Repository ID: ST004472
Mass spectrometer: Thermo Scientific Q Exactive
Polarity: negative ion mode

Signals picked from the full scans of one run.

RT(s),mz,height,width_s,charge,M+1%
62,146.966,7.3e5,4,-,-
63,183.037,4.8e5,3,-,-
63,304.086,3.1e5,3,-,-
63,85.004,2.6e5,3,-,-
63,103.015,4.7e5,4,-,-
64,303.997,1.2e5,5,-,-
65,239.059,1.8e5,12,-,-
65,157.123,6.4e5,20,1,10
65,143.107,5.0e5,14,1,9
65,115.076,3.4e5,14,1,8
65,129.092,2.1e5,15,-,-
65,86.025,1.6e5,14,-,-
65,165.041,1.2e5,12,-,-
66,171.139,3.3e5,15,1,11
67,125.097,1.1e5,16,-,-
70,329.152,1.1e5,43,1,20
83,210.931,1.8e5,47,-,-
83,300.968,1.6e5,52,-,-
86,208.934,4.5e5,48,-,-
86,235.953,3.6e5,44,-,-
88,145.048,2.1e5,58,-,-
88,78.919,1.1e5,56,-,-
96,194.906,1.6e5,51,-,-
98,80.917,1.3e5,56,-,-
106,95.952,1.9e5,54,-,-
106,250.981,1.7e5,47,-,-
106,278.000,1.3e5,46,-,-
106,196.994,2.8e5,42,-,-
110,154.947,1.6e5,44,-,-
112,172.958,3.0e5,47,-,-
114,207.994,1.2e5,14,-,-
117,222.093,1.3e5,8,2,29
117,98.949,2.2e5,12,-,-
117,268.041,1.5e5,9,2,29
117,300.140,1.2e5,11,2,34
117,281.132,1.1e5,7,2,34
117,273.127,8.6e5,7,2,29
117,307.129,1.7e5,9,-,-
117,500.102,1.5e5,9,1,30
117,258.103,1.2e5,9,2,28
117,221.085,1.1e5,7,-,-
118,321.043,5.8e5,12,-,-
118,301.093,1.5e5,8,2,33
118,259.111,4.9e5,7,2,23
119,498.930,1.3e5,11,-,-
119,308.137,6.8e5,7,2,34
119,509.330,1.5e5,15,1,36
119,534.301,1.2e5,10,-,-
119,305.049,9.1e5,12,1,17
119,505.335,1.5e5,11,1,31
120,295.129,4.2e5,8,2,32
120,307.111,2.0e5,11,-,-
120,220.968,2.0e5,14,-,-
120,288.122,4.9e5,7,2,36
120,287.114,2.0e5,7,-,-
120,218.979,1.9e5,13,-,-
120,302.138,1.7e5,8,-,-
120,302.119,1.3e5,11,-,-
120,217.976,5.2e5,15,-,-
121,289.130,6.0e5,7,2,32
121,309.174,2.6e5,9,1,16
121,294.104,1.6e5,9,-,-
121,466.307,5.3e5,9,-,-
121,215.997,1.2e5,15,-,-
121,491.319,1.1e5,10,1,37
122,281.124,9.2e5,7,2,26
122,295.111,4.7e5,9,-,-
122,290.083,2.1e5,4,2,29
122,316.636,2.1e5,10,-,-
122,353.200,1.6e5,10,1,20
122,317.142,1.2e5,9,-,-
122,337.205,1.1e5,9,-,-
122,172.991,9.4e5,16,-,-
122,315.127,4.8e5,7,2,32
122,479.319,3.3e5,10,-,-
122,484.304,2.2e5,11,-,-
122,239.997,1.7e5,17,-,-
122,315.109,1.5e5,10,-,-
122,300.122,1.4e5,7,-,-
122,266.101,1.3e5,8,2,32
122,497.184,1.2e5,10,1,30
122,301.129,4.2e5,11,-,-
122,216.994,2.6e5,6,2,17
122,294.122,1.4e5,15,-,-
123,309.127,4.0e5,11,2,34
123,267.109,3.1e5,6,2,22
123,295.613,1.5e5,9,-,-
123,200.986,1.2e5,16,-,-
123,481.299,5.5e5,10,1,28
123,483.169,9.1e5,10,1,26
123,316.135,6.2e5,10,-,-
123,250.145,3.5e5,10,-,-
123,280.040,3.1e5,6,2,21
123,310.135,2.3e5,8,2,31
123,201.022,1.9e5,14,-,-
123,307.064,1.4e5,12,1,18
123,267.098,1.2e5,7,-,-
124,224.062,1.3e5,5,-,-
125,316.117,2.4e5,10,-,-
125,302.101,1.5e5,12,2,34
125,268.106,1.1e5,6,-,-
125,547.282,3.5e5,6,1,32
125,303.127,2.9e5,10,-,-
125,289.122,1.2e5,9,-,-
125,296.119,9.3e5,8,2,30
125,308.119,6.9e5,7,2,35
125,535.283,6.2e5,5,1,33
125,489.277,5.2e5,7,1,29
125,298.156,2.4e5,8,-,-
125,304.135,1.9e5,8,2,37
125,537.324,1.7e5,8,1,32
125,315.136,1.6e5,7,-,-
126,283.110,3.1e5,6,-,-
126,323.124,3.0e5,6,-,-
126,297.629,2.1e5,10,-,-
126,249.149,1.8e5,7,-,-
126,653.301,4.2e5,6,1,40
126,246.075,2.4e5,7,2,31
126,299.630,2.0e5,6,2,36
127,497.293,2.3e5,8,1,32
127,553.319,1.1e5,9,-,-
127,321.174,3.5e5,7,1,17
127,263.583,1.4e5,5,-,-
127,471.149,1.2e5,7,1,31
127,284.606,1.1e5,6,2,37
128,324.132,3.6e5,8,2,34
128,499.308,1.2e5,6,-,-
128,817.501,6.8e5,7,1,52
128,223.134,3.2e5,8,1,14
128,815.486,2.0e5,6,1,47
128,294.627,1.9e5,4,-,-
128,287.619,1.8e5,5,-,-
128,317.212,1.7e5,7,-,-
128,380.104,1.1e5,5,-,-
129,247.082,2.4e5,7,-,-
129,297.243,1.7e5,6,-,-
129,315.196,1.6e5,6,1,25
129,268.997,2.0e5,12,-,-
130,239.013,6.8e5,10,-,-
130,280.612,5.9e5,6,2,36
130,290.083,2.9e5,6,2,35
130,269.212,1.5e5,5,-,-
130,434.238,1.5e5,6,1,39
130,430.205,1.3e5,5,1,44
130,105.920,1.2e5,20,-,-
130,257.176,2.4e5,5,1,19
130,303.610,1.7e5,7,-,-
130,183.175,1.4e5,5,-,-
130,229.181,1.4e5,5,-,-
131,297.127,5.6e5,18,-,-
131,495.278,1.5e5,10,1,28
131,277.598,1.3e5,5,-,-
131,433.225,3.5e5,6,-,-
131,551.268,1.8e5,6,1,34
131,369.980,1.1e5,4,-,-
132,307.627,3.7e5,8,2,30
132,304.117,2.1e5,13,2,32
132,451.273,2.1e5,4,1,24
132,281.620,1.9e5,5,-,-
132,255.088,1.7e5,5,2,28
132,217.017,1.6e5,11,-,-
132,249.077,1.5e5,5,-,-
132,303.109,6.0e5,7,-,-
132,209.118,1.9e5,6,-,-
132,317.125,1.3e5,17,2,36
132,497.167,2.4e5,5,1,22
132,203.002,1.9e5,8,-,-
132,225.133,1.1e5,5,-,-
132,315.979,1.1e5,11,-,-
133,241.072,2.4e5,6,-,-
134,239.129,2.3e5,8,-,-
134,343.249,1.2e5,6,-,-
134,354.174,1.1e5,5,-,-
135,513.288,2.0e5,13,1,34
135,475.180,1.9e5,6,-,-
135,269.131,1.6e5,6,-,-
135,299.611,1.3e5,16,-,-
136,299.259,2.0e5,5,1,19
136,313.238,1.4e5,5,-,-
137,300.619,3.0e5,17,-,-
137,221.083,2.2e5,5,2,23
137,430.332,5.1e5,5,1,33
137,793.501,3.7e5,6,1,50
137,301.627,2.8e5,6,-,-
137,795.516,2.5e5,6,-,-
137,473.164,2.4e5,9,1,26
137,308.635,3.7e5,7,2,39
137,416.317,1.9e5,5,-,-
137,137.024,1.5e5,6,-,-
138,271.228,2.6e5,6,-,-
138,665.314,1.5e5,7,-,-
138,440.317,1.3e5,5,-,-
138,296.606,8.8e5,9,2,38
138,426.301,1.5e5,5,1,38
138,796.520,1.3e5,6,-,-
138,181.087,1.2e5,7,-,-
138,275.593,1.2e5,3,-,-
139,402.301,2.0e5,5,1,31
139,767.486,1.6e5,6,-,-
139,171.012,1.6e5,6,-,-
